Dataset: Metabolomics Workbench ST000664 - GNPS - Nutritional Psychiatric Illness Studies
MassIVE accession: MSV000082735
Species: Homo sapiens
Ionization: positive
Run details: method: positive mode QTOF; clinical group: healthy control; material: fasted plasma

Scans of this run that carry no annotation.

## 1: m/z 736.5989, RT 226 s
strong (>30%): 341.305 342.308 359.316 360.319 361.323 377.346 378.290 557.444
medium (5-30%): 267.269 268.272 343.311 376.343 378.349 736.600
weak (<5%): 245.157 269.274 323.226 378.792 415.273 557.946

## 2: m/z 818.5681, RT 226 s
strong (>30%): 460.258 818.567
medium (5-30%): 323.226 397.262
weak (<5%): 341.237 415.271 478.269 663.523 681.535 755.574 756.574

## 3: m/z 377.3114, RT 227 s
strong (>30%): 342.309 360.319
medium (5-30%): 57.073 267.269 268.272 286.283
weak (<5%): 71.087 81.071 85.102 95.086 96.090 97.102 109.102 123.117 250.262 341.307

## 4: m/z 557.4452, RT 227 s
strong (>30%): 378.290 557.443
medium (5-30%): 245.159 323.225 415.276
weak (<5%): 131.001 223.049 341.232 341.307

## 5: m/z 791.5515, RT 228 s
strong (>30%): 755.569 791.544
medium (5-30%): 323.227 397.263 415.270 433.242 663.525 681.532
weak (<5%): 341.239 379.250 433.280 489.313 607.504 747.590 789.003

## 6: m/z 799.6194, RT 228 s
strong (>30%): 441.305 739.590 799.611
medium (5-30%): 399.291 423.289 440.982 647.556 665.557 721.580
weak (<5%): 175.047 323.229 441.086 591.523 647.541 721.612 781.514

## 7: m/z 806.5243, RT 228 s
strong (>30%): 448.215 806.529
medium (5-30%): 181.953 184.073 770.545
weak (<5%): 338.201 341.303 412.235 413.339 431.348 448.346 448.369 678.499 696.489 696.516 752.533 775.061

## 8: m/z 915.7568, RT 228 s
strong (>30%): 378.290 557.443
medium (5-30%): 736.596
weak (<5%): 557.941 915.760

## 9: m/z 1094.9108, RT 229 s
strong (>30%): 557.442 736.600
medium (5-30%): 378.289 557.943
weak (<5%): 359.316 360.322 376.340 377.348 737.100 915.743

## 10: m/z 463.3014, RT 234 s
strong (>30%): 381.299
medium (5-30%): 104.993 329.244 403.280 463.302

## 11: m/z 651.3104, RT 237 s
strong (>30%): 517.253 591.292 651.316
medium (5-30%): 195.038 232.982 250.993 293.210 325.030 457.367 535.262
weak (<5%): 217.024 293.004 381.296 415.298 457.259 457.295 474.219 517.298 535.284 589.233 589.256 591.344 591.426 592.002 609.305 615.143 634.402

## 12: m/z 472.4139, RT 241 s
strong (>30%): 59.063 472.410
medium (5-30%): 205.997 338.202 341.304 391.393 409.407 412.251 413.263 414.276 437.397 437.412
weak (<5%): 163.989 175.134 278.107 323.239 356.219 412.233 429.239 430.257 454.235 454.252 454.354

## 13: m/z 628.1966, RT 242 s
strong (>30%): 355.071 371.103 628.195
medium (5-30%): 223.064 267.000 281.053 297.085 341.017 429.089 445.119 593.149 611.166
weak (<5%): 73.048 207.033 225.044 241.075 268.980 285.010 359.027

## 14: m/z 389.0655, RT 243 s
strong (>30%): 195.037
medium (5-30%): 116.968 371.055 389.066
weak (<5%): 134.978

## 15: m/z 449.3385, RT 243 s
strong (>30%): 59.062 449.337
medium (5-30%): 407.273
weak (<5%): 116.969 195.040 414.333

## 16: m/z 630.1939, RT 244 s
strong (>30%): 357.069 371.105 373.103 447.120 630.195
medium (5-30%): 73.049 223.062 225.064 267.005 268.998 281.051 282.055 283.047 297.076 299.071 341.019 343.023 355.066 356.073 372.101 431.086 445.124 446.125 570.242 595.146 613.162 613.195
weak (<5%): 147.066 221.081 224.064 224.075 267.999 381.313 429.089 430.091 447.142

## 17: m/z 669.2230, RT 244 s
strong (>30%): 669.221
medium (5-30%): 59.062
weak (<5%): 97.079 195.041 390.967 607.202 607.287 609.188 609.407

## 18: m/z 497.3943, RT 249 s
strong (>30%): 59.063 133.088 283.170 479.333 480.402
medium (5-30%): 134.088 184.072 185.079 195.040 256.957 283.188 284.174 284.190 303.244 335.105 381.297 415.274 415.290 420.360 437.277 444.377 462.388 462.403
weak (<5%): 134.094 177.113 449.253

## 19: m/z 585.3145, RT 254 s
strong (>30%): 195.036
medium (5-30%): 116.968 585.314
weak (<5%): 372.235 465.376

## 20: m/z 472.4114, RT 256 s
strong (>30%): 59.063 472.410
medium (5-30%): 338.246 409.408 413.272 414.268 437.394 455.275
weak (<5%): 57.069 100.111 131.000 149.027 195.038 198.159 337.247 455.411

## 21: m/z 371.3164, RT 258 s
strong (>30%): 59.062 116.970 129.055 195.035 268.263 371.313
medium (5-30%): 57.071 83.052 101.059 111.044 134.987 159.114 184.849 232.990 250.990 259.192 293.007 310.313 329.028 354.371
weak (<5%): 83.092 147.063 329.009

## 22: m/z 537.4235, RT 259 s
strong (>30%): 537.428
medium (5-30%): 59.062 195.035 281.050 477.327 520.140
weak (<5%): 147.073 238.996 282.047 282.060 417.157 433.255 433.291 477.304 485.550 519.381

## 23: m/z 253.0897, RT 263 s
strong (>30%): 59.063 116.968 195.036
medium (5-30%): 134.978 253.090
weak (<5%): 88.938 114.952 152.990

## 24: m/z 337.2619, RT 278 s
strong (>30%): 59.063 279.095
medium (5-30%): 195.035 201.049 295.043 337.258
weak (<5%): 318.978

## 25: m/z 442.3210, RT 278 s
strong (>30%): 360.326
medium (5-30%): 104.993 442.320
weak (<5%): 327.282

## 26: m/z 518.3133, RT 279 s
strong (>30%): 180.979 360.326 518.312
medium (5-30%): 458.273 458.307

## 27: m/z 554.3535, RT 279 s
strong (>30%): 217.019
medium (5-30%): 360.325 554.353
weak (<5%): 355.074 371.103 436.315

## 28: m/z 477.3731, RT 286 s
strong (>30%): 59.063 477.373
medium (5-30%): 409.326 436.316
weak (<5%): 235.234 445.372

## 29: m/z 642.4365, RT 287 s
strong (>30%): 625.321
medium (5-30%): 279.113 335.180 433.158 453.124 487.349 505.355 509.187 512.196 513.202 565.251 568.262 569.268 621.314 625.407 625.432 642.433
weak (<5%): 215.141 223.052 225.056 239.229 241.065 243.171 271.207 280.117 281.126 337.186 338.190 357.276 397.060 455.123 456.132 457.118 511.188 607.564 624.327

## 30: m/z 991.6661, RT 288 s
strong (>30%): 991.656
medium (5-30%): 371.279 621.310 622.296 970.922
weak (<5%): 59.061 59.068 565.273 622.331 679.338 931.507 955.604

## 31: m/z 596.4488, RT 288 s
strong (>30%): 151.076 417.374 596.457
medium (5-30%): 441.376 515.485 543.405 543.476 561.491 579.500
weak (<5%): 245.233 281.244 399.385 525.474 533.492

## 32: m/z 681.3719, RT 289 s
strong (>30%): 621.311 681.371
medium (5-30%): 59.063 335.178 453.123 509.186 565.247
weak (<5%): 223.052 271.207 279.115 622.314

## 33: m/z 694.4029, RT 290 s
strong (>30%): 579.534 621.311
medium (5-30%): 509.187
weak (<5%): 74.097 184.072 279.117 335.188 565.246

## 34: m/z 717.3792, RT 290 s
strong (>30%): 97.077 717.376
medium (5-30%): 184.073 621.303
weak (<5%): 86.097 337.261 493.077 553.199 565.269 610.263 643.295 644.308 659.276 699.550 700.371

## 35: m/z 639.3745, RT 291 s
strong (>30%): 510.190 566.252 622.314
medium (5-30%): 223.052 272.210 279.115 280.118 335.178 336.182 453.124 454.128 509.186 565.249 621.313
weak (<5%): 224.055 271.206 620.318

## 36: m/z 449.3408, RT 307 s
strong (>30%): 59.063 449.340
medium (5-30%): 431.399
weak (<5%): 116.966 163.145 165.108 195.038 359.199 369.295 388.965 390.980 429.396 431.422

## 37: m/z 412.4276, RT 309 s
strong (>30%): 59.062 218.020 232.984 293.004 367.378 412.424
medium (5-30%): 100.111 148.889 217.018 250.997 311.016 352.041 352.064 395.286 395.350 395.387
weak (<5%): 89.061 128.952 150.026 195.032 250.985 285.306 289.936 292.032 354.374

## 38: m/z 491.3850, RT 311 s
strong (>30%): 59.062 456.353 491.384
medium (5-30%): 435.227 459.390
weak (<5%): 100.110 117.039 118.036 149.094 195.038 281.006 323.110 357.303 371.173 379.167 431.195 431.359 455.371

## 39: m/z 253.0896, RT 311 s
strong (>30%): 59.063 116.968 195.037
medium (5-30%): 253.089
weak (<5%): 88.937 114.953 134.978 152.990

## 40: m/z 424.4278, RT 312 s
strong (>30%): 59.062 424.428
medium (5-30%): 239.151 407.335
weak (<5%): 89.057 149.024 284.295 407.263
